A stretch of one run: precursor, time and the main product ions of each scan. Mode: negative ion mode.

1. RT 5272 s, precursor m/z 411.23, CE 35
strong (>30%): 339.24 367.22 393.28
medium (5-30%): 281.13 341.43 343.31 357.39 365.27 368.05 370.77 375.09 390.84 392.29 395.30
weak (<5%): 319.50 326.35 369.04 376.34

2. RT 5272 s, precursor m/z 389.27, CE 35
strong (>30%): 371.30
medium (5-30%): 372.40 373.47
weak (<5%): 343.27 353.46

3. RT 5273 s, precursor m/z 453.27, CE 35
strong (>30%): 407.43
medium (5-30%): 435.22

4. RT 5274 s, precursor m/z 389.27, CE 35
strong (>30%): 371.30
medium (5-30%): 343.30 372.30 373.34
weak (<5%): 213.19

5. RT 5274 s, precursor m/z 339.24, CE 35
strong (>30%): 321.23
medium (5-30%): 183.11 271.22 285.17 295.32 323.27 339.28
weak (<5%): 184.03 197.15 245.22 268.21 275.27 277.12 321.95

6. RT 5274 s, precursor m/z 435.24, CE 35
strong (>30%): 391.40 407.47 417.18 435.12
medium (5-30%): 253.23 257.32 320.58 322.27 367.04 368.02 375.05 377.31 381.18 389.03 399.11 400.34 416.24 417.79

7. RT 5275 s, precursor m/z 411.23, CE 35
strong (>30%): 339.38 357.29 395.04
medium (5-30%): 171.16 219.03 319.20 321.25 327.08 341.50 348.32 349.39 353.17 365.43 367.30 368.22 392.48 393.37 396.15

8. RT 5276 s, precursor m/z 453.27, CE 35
strong (>30%): 407.34
medium (5-30%): 435.10

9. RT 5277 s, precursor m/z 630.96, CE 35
strong (>30%): 331.09 584.30 585.25 587.82 612.55 630.76
medium (5-30%): 269.27 360.45 381.26 507.34 546.94 586.94 593.65 597.45 608.44 613.21 614.05 621.90

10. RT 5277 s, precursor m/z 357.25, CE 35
strong (>30%): 339.26
medium (5-30%): 243.33 285.31 297.27 315.37 323.43 341.44
weak (<5%): 187.14 201.18 215.22 229.17 241.23 257.21 283.33 299.33 314.30 339.87 340.82

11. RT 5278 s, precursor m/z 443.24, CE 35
strong (>30%): 387.31
medium (5-30%): 229.52 253.31 335.37 337.14 338.98 353.15 353.77 355.60 371.24 376.15 389.06 397.32 399.05 407.45 424.55 425.45
weak (<5%): 398.43

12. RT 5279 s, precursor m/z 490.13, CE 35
strong (>30%): 454.23
weak (<5%): 443.23 444.27 472.86

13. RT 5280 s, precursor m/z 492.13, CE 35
strong (>30%): 454.25 456.33
medium (5-30%): 455.25
weak (<5%): 445.62 474.39

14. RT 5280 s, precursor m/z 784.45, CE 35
strong (>30%): 454.24 455.21
medium (5-30%): 748.03 749.42 766.82
weak (<5%): 456.55 579.88 695.13 741.25 765.33

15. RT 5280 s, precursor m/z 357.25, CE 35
strong (>30%): 339.31
medium (5-30%): 257.22 271.21 285.36 297.33 299.26 323.28 341.27
weak (<5%): 187.17 215.24 217.28 229.18 243.24 259.44 311.37 313.09 315.34 321.60

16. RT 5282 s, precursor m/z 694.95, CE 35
strong (>30%): 631.05
weak (<5%): 676.51

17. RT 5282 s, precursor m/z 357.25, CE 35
strong (>30%): 339.34
medium (5-30%): 313.29 323.32 341.28
weak (<5%): 173.03 187.07 201.16 203.11 215.08 227.22 231.15 243.16 257.30 271.18 285.34 315.42

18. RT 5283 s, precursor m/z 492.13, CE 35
strong (>30%): 454.23 455.35 456.37
medium (5-30%): 445.38 473.44 474.13 475.02
weak (<5%): 282.94 325.15 376.59 420.40 446.06 446.67 449.62 475.66 491.87

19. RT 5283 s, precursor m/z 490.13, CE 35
strong (>30%): 454.20
medium (5-30%): 443.43 445.39 471.68 472.79
weak (<5%): 355.05 446.34

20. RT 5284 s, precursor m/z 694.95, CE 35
strong (>30%): 631.15
weak (<5%): 694.83

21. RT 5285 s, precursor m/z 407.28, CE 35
strong (>30%): 389.33
medium (5-30%): 343.36
weak (<5%): 310.93

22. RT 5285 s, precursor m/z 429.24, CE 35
strong (>30%): 339.37 341.38 411.16
medium (5-30%): 206.98 263.17 323.50 325.28 335.46 343.23 355.63 357.31 359.33 365.33 383.13 384.81 393.44 413.00 429.00

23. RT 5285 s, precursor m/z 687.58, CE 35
strong (>30%): 641.78
medium (5-30%): 559.17 669.14 678.86
weak (<5%): 215.16 325.32 339.60 404.90 450.41 464.13 477.05 487.39 560.79 598.35 603.13 629.54 671.47 687.95

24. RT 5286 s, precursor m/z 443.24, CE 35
strong (>30%): 353.42 387.43 397.13 399.37 425.44
medium (5-30%): 277.36 325.43 327.33 328.29 335.25 337.24 345.32 351.22 355.29 371.09 381.04 389.40 424.64

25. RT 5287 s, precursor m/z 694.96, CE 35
strong (>30%): 631.10

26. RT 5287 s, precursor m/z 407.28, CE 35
strong (>30%): 389.34
medium (5-30%): 343.32

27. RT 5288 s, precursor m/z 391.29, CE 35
strong (>30%): 345.30
medium (5-30%): 299.34 318.98 327.31 337.29 355.15 372.74 373.46
weak (<5%): 300.99 346.95 347.62 357.24 371.49 374.38 375.43

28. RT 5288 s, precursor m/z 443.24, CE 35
strong (>30%): 353.30 387.40 425.18
medium (5-30%): 253.25 259.25 277.54 359.07 375.05 385.13 388.70 389.37 393.56 396.79 397.39 399.40 407.36 415.25 426.09

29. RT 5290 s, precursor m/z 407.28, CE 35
strong (>30%): 389.37
medium (5-30%): 343.44
weak (<5%): 310.93 329.34 361.04

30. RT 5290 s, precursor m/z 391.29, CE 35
strong (>30%): 345.32
medium (5-30%): 327.37 337.19 373.49 374.14
weak (<5%): 299.00 347.12 354.87 372.65 375.46

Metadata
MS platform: LTQ-FT (Thermo Fisher Scientific)
Run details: blank or medium control
Project: LC-MS analysis of parsley
